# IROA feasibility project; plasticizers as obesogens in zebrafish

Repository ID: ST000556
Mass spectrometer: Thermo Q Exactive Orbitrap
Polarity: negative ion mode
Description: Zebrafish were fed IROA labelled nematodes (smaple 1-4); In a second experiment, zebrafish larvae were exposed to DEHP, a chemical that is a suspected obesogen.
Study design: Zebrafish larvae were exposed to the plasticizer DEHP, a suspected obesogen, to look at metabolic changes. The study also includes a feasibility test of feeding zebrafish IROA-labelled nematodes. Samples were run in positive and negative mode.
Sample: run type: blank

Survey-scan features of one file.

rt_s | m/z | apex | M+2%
427 | 90.980 | 6.1e3 | -
427 | 228.062 | 4.9e3 | -
427 | 237.063 | 5.0e3 | -
427 | 170.057 | 1.0e4 | -
427 | 123.056 | 8.4e3 | -
427 | 117.030 | 6.9e3 | -
427 | 201.051 | 4.9e3 | -
427 | 88.966 | 1.9e4 | -
427 | 166.062 | 1.5e4 | -
427 | 149.047 | 5.5e3 | -
427 | 146.036 | 5.1e3 | -
427 | 151.062 | 4.9e3 | -
428 | 90.009 | 8.1e3 | -
428 | 135.031 | 5.7e3 | -
428 | 79.030 | 5.6e3 | -
429 | 85.012 | 6.2e3 | -
430 | 259.877 | 7.6e3 | -
430 | 440.888 | 6.0e3 | -
430 | 119.025 | 1.6e4 | -
431 | 97.040 | 2.8e4 | -
431 | 116.025 | 1.1e4 | -
431 | 135.020 | 9.1e3 | -
431 | 173.057 | 6.3e3 | -
431 | 128.959 | 5.7e3 | -
431 | 124.052 | 2.6e4 | -
431 | 95.025 | 2.6e4 | -
431 | 164.836 | 9.8e3 | -
431 | 176.046 | 6.9e3 | -
431 | 146.046 | 6.2e3 | -
431 | 136.910 | 6.1e3 | -
431 | 117.030 | 5.7e3 | -
431 | 162.040 | 5.6e3 | -
431 | 154.974 | 5.4e3 | -
431 | 140.047 | 2.3e4 | -
431 | 94.041 | 6.2e3 | -
431 | 156.963 | 4.9e3 | -
432 | 181.073 | 4.5e3 | -
432 | 232.944 | 5.4e3 | -
432 | 225.063 | 5.0e3 | -
432 | 88.983 | 2.1e4 | -
432 | 162.031 | 5.1e3 | -
432 | 90.981 | 6.0e3 | -
432 | 221.068 | 5.2e3 | -
433 | 100.985 | 4.9e3 | -
433 | 308.915 | 5.6e3 | -
433 | 112.051 | 5.4e3 | -
433 | 126.039 | 5.1e3 | -
433 | 322.898 | 4.7e3 | -
433 | 259.876 | 7.3e3 | -
433 | 175.062 | 7.3e3 | -
434 | 96.009 | 2.1e4 | -
434 | 116.928 | 5.8e3 | -
434 | 192.042 | 4.8e3 | -
434 | 121.040 | 1.7e4 | -
434 | 191.057 | 6.8e3 | -
434 | 149.047 | 6.5e3 | -
434 | 117.986 | 6.3e3 | -
434 | 145.062 | 5.0e3 | -
434 | 96.020 | 4.5e3 | -
435 | 92.007 | 3.4e4 | -
435 | 88.983 | 2.3e4 | -
435 | 131.036 | 1.3e4 | -
435 | 84.020 | 7.8e3 | -
435 | 197.963 | 5.2e3 | -
435 | 424.920 | 5.7e3 | -
436 | 136.051 | 2.9e4 | -
436 | 92.928 | 6.7e3 | -
436 | 261.951 | 6.6e3 | -
436 | 134.036 | 1.9e4 | -
436 | 112.989 | 1.3e4 | -
436 | 145.051 | 2.9e4 | -
436 | 146.923 | 5.8e3 | -
437 | 88.966 | 9.8e3 | -
437 | 127.996 | 5.4e3 | -
438 | 189.078 | 4.8e3 | -
438 | 536.897 | 4.7e3 | -
438 | 128.010 | 5.2e3 | -
438 | 189.984 | 8.8e3 | -
438 | 94.029 | 4.7e3 | -
439 | 144.992 | 5.1e3 | -
439 | 185.057 | 4.5e3 | -
440 | 92.007 | 3.5e4 | -
440 | 88.983 | 1.8e4 | -
440 | 107.036 | 1.5e4 | -
440 | 79.030 | 4.8e3 | -
441 | 80.025 | 7.0e3 | -
441 | 107.044 | 5.7e3 | -
441 | 160.052 | 5.5e3 | -
441 | 89.010 | 1.4e4 | -
441 | 151.051 | 5.0e3 | -
441 | 154.025 | 4.8e3 | -
441 | 138.860 | 8.1e3 | -
441 | 182.921 | 5.9e3 | -
442 | 125.900 | 2.9e4 | -
442 | 89.009 | 1.1e4 | -
442 | 78.958 | 1.1e4 | -
442 | 84.028 | 1.0e4 | -
442 | 180.923 | 9.4e3 | -
442 | 127.897 | 8.2e3 | -
442 | 82.040 | 5.0e3 | -
442 | 223.798 | 6.8e3 | -
442 | 123.056 | 8.5e3 | -
442 | 225.796 | 5.8e3 | -
442 | 116.934 | 1.1e4 | -
442 | 116.928 | 6.4e3 | -
442 | 154.898 | 5.9e3 | -
442 | 300.902 | 5.4e3 | -
443 | 127.051 | 2.6e4 | -
443 | 114.936 | 2.4e4 | -
443 | 130.041 | 1.0e4 | -
443 | 90.009 | 5.9e3 | -
443 | 128.878 | 4.5e3 | -
444 | 105.019 | 6.2e3 | -
444 | 202.992 | 5.9e3 | -
444 | 226.967 | 5.4e3 | -
444 | 221.800 | 5.2e3 | -
444 | 82.029 | 1.7e4 | -
444 | 142.014 | 6.0e3 | -
444 | 178.062 | 5.5e3 | -
444 | 130.051 | 4.6e3 | -
444 | 88.983 | 1.4e4 | -
446 | 95.025 | 2.7e4 | -
447 | 78.958 | 1.1e4 | -
447 | 121.052 | 8.0e3 | -
447 | 191.057 | 5.4e3 | -
448 | 130.984 | 5.7e3 | -
448 | 242.042 | 4.7e3 | -
448 | 93.008 | 9.9e3 | -
449 | 152.978 | 2.4e4 | -
449 | 164.047 | 2.1e4 | -
449 | 148.052 | 1.8e4 | -
449 | 163.063 | 1.6e4 | -
449 | 120.057 | 1.3e4 | -
449 | 154.062 | 1.2e4 | -
449 | 194.057 | 1.0e4 | -
449 | 159.041 | 9.9e3 | -
449 | 150.067 | 7.7e3 | -
449 | 145.025 | 7.4e3 | -
449 | 130.966 | 7.1e3 | -
449 | 160.976 | 6.8e3 | -
449 | 161.047 | 6.5e3 | -
449 | 205.073 | 6.2e3 | -
449 | 167.057 | 5.8e3 | -
449 | 157.062 | 5.6e3 | -
449 | 165.041 | 5.6e3 | -
449 | 182.896 | 5.4e3 | -
449 | 237.063 | 5.2e3 | -
449 | 167.046 | 5.2e3 | -
449 | 187.993 | 5.0e3 | -
449 | 212.067 | 4.8e3 | -
449 | 92.025 | 3.8e4 | -
449 | 89.010 | 9.8e3 | -
449 | 118.041 | 8.6e3 | -
449 | 149.047 | 6.4e3 | -
449 | 193.073 | 6.1e3 | -
450 | 112.989 | 1.1e4 | -
450 | 91.030 | 1.2e4 | -
450 | 135.020 | 6.4e3 | -
450 | 151.063 | 4.8e3 | -
451 | 94.925 | 5.2e3 | -
452 | 116.928 | 7.5e3 | -
452 | 92.007 | 3.1e4 | -
452 | 95.025 | 2.0e4 | -
452 | 103.014 | 1.8e4 | -
453 | 84.020 | 5.0e3 | -
453 | 88.983 | 9.8e3 | -
454 | 92.025 | 3.8e4 | -
454 | 89.010 | 8.5e3 | -
454 | 208.917 | 6.3e3 | -
454 | 198.894 | 7.9e3 | -
454 | 238.878 | 7.8e3 | -
454 | 259.876 | 7.4e3 | -
455 | 127.997 | 4.6e3 | -
456 | 130.966 | 8.0e3 | -
456 | 133.041 | 4.9e3 | -
457 | 188.933 | 8.9e3 | -
457 | 172.868 | 7.7e3 | -
457 | 154.974 | 7.4e3 | -
457 | 169.026 | 7.2e3 | -
457 | 162.031 | 7.0e3 | -
457 | 144.943 | 6.8e3 | -
457 | 178.062 | 6.2e3 | -
457 | 191.931 | 5.6e3 | -
457 | 205.073 | 5.5e3 | -
457 | 187.942 | 5.1e3 | -
457 | 189.078 | 5.0e3 | -
457 | 171.002 | 5.0e3 | -
457 | 232.944 | 4.9e3 | -
457 | 238.931 | 5.9e3 | -
458 | 95.025 | 2.8e4 | -
458 | 90.009 | 9.7e3 | -
458 | 88.983 | 8.2e3 | -
458 | 80.025 | 7.6e3 | -
458 | 136.932 | 6.9e3 | -
458 | 157.062 | 6.5e3 | -
458 | 104.025 | 5.5e3 | -
458 | 136.910 | 6.1e3 | -
458 | 88.966 | 7.3e3 | -
458 | 107.044 | 6.7e3 | -
459 | 146.923 | 5.0e3 | -
459 | 160.976 | 5.3e3 | -
460 | 92.025 | 2.8e4 | -
460 | 80.974 | 1.7e4 | -
460 | 120.020 | 8.0e3 | -
460 | 90.981 | 5.1e3 | -
461 | 202.991 | 7.4e3 | -
461 | 198.894 | 7.1e3 | -
461 | 92.025 | 2.7e4 | -
462 | 132.057 | 6.5e3 | -
463 | 238.878 | 5.9e3 | -
463 | 159.979 | 4.6e3 | -
464 | 184.073 | 4.5e3 | -
464 | 80.025 | 5.8e3 | -
465 | 302.899 | 4.8e3 | -
466 | 157.051 | 4.5e3 | -
466 | 514.894 | 5.2e3 | -
466 | 89.010 | 6.2e3 | -
467 | 88.983 | 8.7e3 | -
467 | 217.962 | 4.7e3 | -
467 | 118.998 | 6.4e3 | -
467 | 82.029 | 1.1e4 | -
468 | 92.025 | 3.1e4 | -
468 | 124.028 | 8.5e3 | -
468 | 94.980 | 7.2e3 | -
468 | 154.974 | 6.3e3 | -
468 | 146.036 | 5.5e3 | -
468 | 117.020 | 5.0e3 | -
468 | 198.052 | 4.5e3 | -
468 | 139.015 | 5.0e3 | -
468 | 131.071 | 7.3e3 | -
469 | 234.912 | 4.9e3 | -
470 | 243.946 | 5.3e3 | -
470 | 95.025 | 1.7e4 | -
470 | 107.044 | 6.3e3 | -
470 | 80.025 | 4.6e3 | -
470 | 97.040 | 1.3e4 | -
471 | 118.998 | 4.6e3 | -
471 | 201.077 | 5.1e3 | -
471 | 203.092 | 4.5e3 | -
472 | 192.929 | 4.7e3 | -
473 | 224.963 | 5.0e3 | -
473 | 384.937 | 4.9e3 | -
473 | 72.992 | 3.4e4 | -
473 | 89.009 | 5.3e3 | -
474 | 89.010 | 4.5e3 | -
474 | 320.887 | 1.0e4 | -
474 | 146.947 | 5.2e3 | -
475 | 198.894 | 7.2e3 | -
475 | 144.943 | 5.4e3 | -
476 | 159.066 | 2.0e4 | -
476 | 178.978 | 7.1e3 | -
476 | 91.030 | 7.0e3 | -
476 | 138.067 | 5.3e3 | -
476 | 151.051 | 4.7e3 | -
476 | 188.994 | 5.1e3 | -
477 | 259.877 | 5.8e3 | -
477 | 84.028 | 6.4e3 | -
477 | 189.078 | 4.6e3 | -
478 | 92.007 | 2.7e4 | -
478 | 86.024 | 1.0e4 | -
478 | 82.971 | 7.3e3 | -
478 | 136.932 | 5.2e3 | -
478 | 238.878 | 4.5e3 | -
478 | 198.894 | 5.3e3 | -
478 | 90.992 | 1.0e4 | -
479 | 112.989 | 1.1e4 | -
479 | 91.030 | 6.3e3 | -
479 | 359.098 | 5.3e3 | -
479 | 128.878 | 5.5e3 | -
480 | 72.992 | 3.2e4 | -
480 | 172.868 | 6.6e3 | -
480 | 116.934 | 4.8e3 | -
480 | 136.910 | 6.5e3 | -
480 | 312.942 | 5.7e3 | -
481 | 146.946 | 5.2e3 | -
481 | 92.025 | 2.2e4 | -
482 | 114.936 | 5.7e3 | -
482 | 133.052 | 4.6e3 | -
482 | 131.071 | 7.6e3 | -
483 | 188.933 | 6.8e3 | -
483 | 168.041 | 5.3e3 | -
483 | 72.992 | 2.4e4 | -
484 | 182.896 | 4.9e3 | -
485 | 136.932 | 5.2e3 | -
485 | 87.019 | 5.1e3 | -
486 | 168.989 | 9.8e3 | -
486 | 99.020 | 1.4e4 | -
486 | 212.979 | 8.3e3 | -
486 | 91.030 | 5.4e3 | -
486 | 89.024 | 1.2e4 | -
487 | 137.024 | 5.0e3 | -
488 | 92.007 | 2.6e4 | -
488 | 89.991 | 1.8e4 | -
488 | 116.928 | 6.6e3 | -
488 | 300.902 | 5.7e3 | -
489 | 121.030 | 2.3e4 | -
489 | 89.024 | 1.3e4 | -
490 | 166.022 | 5.8e3 | -
490 | 213.964 | 4.9e3 | -
490 | 112.989 | 9.8e3 | -
490 | 96.009 | 5.7e3 | -
490 | 114.936 | 4.9e3 | -
490 | 92.928 | 6.6e3 | -
490 | 182.057 | 4.6e3 | -
491 | 300.901 | 6.0e3 | -
492 | 94.980 | 6.7e3 | -
493 | 150.067 | 4.7e3 | -
493 | 91.030 | 6.1e3 | -
494 | 238.878 | 6.0e3 | -
494 | 112.989 | 1.1e4 | -
494 | 178.978 | 5.6e3 | -
495 | 78.958 | 8.4e3 | -
495 | 110.025 | 4.6e3 | -
495 | 182.057 | 4.7e3 | -
495 | 208.917 | 4.5e3 | -
495 | 326.903 | 6.3e3 | -
496 | 163.063 | 9.1e3 | -
496 | 130.984 | 6.2e3 | -
496 | 186.113 | 6.1e3 | -
496 | 159.979 | 6.1e3 | -
496 | 136.932 | 5.6e3 | -
496 | 161.047 | 5.2e3 | -
496 | 388.874 | 4.6e3 | -
496 | 259.876 | 5.3e3 | -
498 | 94.980 | 5.9e3 | -
498 | 118.041 | 5.6e3 | -
498 | 164.047 | 7.3e3 | -
498 | 103.003 | 6.1e3 | -
499 | 126.881 | 7.5e3 | -
500 | 160.976 | 5.8e3 | -
501 | 247.119 | 7.7e3 | -
502 | 238.878 | 4.6e3 | -
503 | 452.922 | 5.3e3 | -
504 | 198.894 | 5.9e3 | -
504 | 262.936 | 4.7e3 | -
505 | 128.878 | 5.3e3 | -
506 | 91.030 | 5.4e3 | -
506 | 123.056 | 4.6e3 | -
507 | 112.989 | 8.7e3 | -
507 | 187.098 | 6.5e3 | -
508 | 84.028 | 5.1e3 | -
509 | 78.958 | 8.4e3 | -
510 | 91.030 | 4.8e3 | -
511 | 481.266 | 4.6e3 | -
512 | 178.949 | 3.9e4 | -
512 | 162.839 | 3.8e4 | -
512 | 304.914 | 3.4e4 | -
512 | 238.891 | 1.9e4 | -
512 | 215.010 | 1.8e4 | -
512 | 232.914 | 1.7e4 | -
512 | 258.916 | 1.6e4 | -
512 | 170.871 | 1.5e4 | -
512 | 226.928 | 1.3e4 | -
512 | 164.047 | 1.1e4 | -
512 | 188.933 | 1.1e4 | -
512 | 240.928 | 1.1e4 | -
512 | 231.931 | 1.0e4 | -
512 | 155.991 | 1.0e4 | -
512 | 172.868 | 9.0e3 | -
512 | 226.966 | 8.0e3 | -
512 | 130.966 | 7.5e3 | -
512 | 326.903 | 7.4e3 | -
512 | 144.992 | 7.1e3 | -
512 | 220.939 | 6.7e3 | -
512 | 154.974 | 6.0e3 | -
512 | 153.030 | 5.9e3 | -
512 | 180.923 | 5.9e3 | -
512 | 182.896 | 5.7e3 | -
512 | 168.989 | 5.6e3 | -
512 | 232.944 | 5.4e3 | -
512 | 154.928 | 5.4e3 | -
512 | 161.047 | 5.2e3 | -
512 | 192.929 | 5.2e3 | -
512 | 166.062 | 5.2e3 | -
512 | 302.899 | 4.9e3 | -
512 | 150.067 | 4.8e3 | -
512 | 83.036 | 6.6e3 | -
513 | 361.223 | 1.1e4 | -
514 | 259.876 | 5.0e3 | -
515 | 144.943 | 6.2e3 | -
515 | 195.064 | 2.5e4 | -
515 | 228.994 | 1.4e4 | -
515 | 175.098 | 1.4e4 | -
515 | 149.047 | 5.6e3 | -
515 | 257.034 | 5.5e3 | -
515 | 160.976 | 5.2e3 | -
516 | 168.989 | 4.9e3 | -
516 | 110.025 | 4.6e3 | -
516 | 92.007 | 2.6e4 | -
516 | 128.878 | 4.5e3 | -
516 | 112.989 | 8.9e3 | -
516 | 234.912 | 5.3e3 | -
516 | 262.936 | 4.6e3 | -
516 | 576.863 | 4.9e3 | -
519 | 82.029 | 5.6e3 | -
519 | 130.041 | 5.3e3 | -
519 | 361.223 | 1.6e4 | -
519 | 198.894 | 5.6e3 | -
520 | 394.891 | 6.3e3 | -
520 | 121.052 | 4.9e3 | -
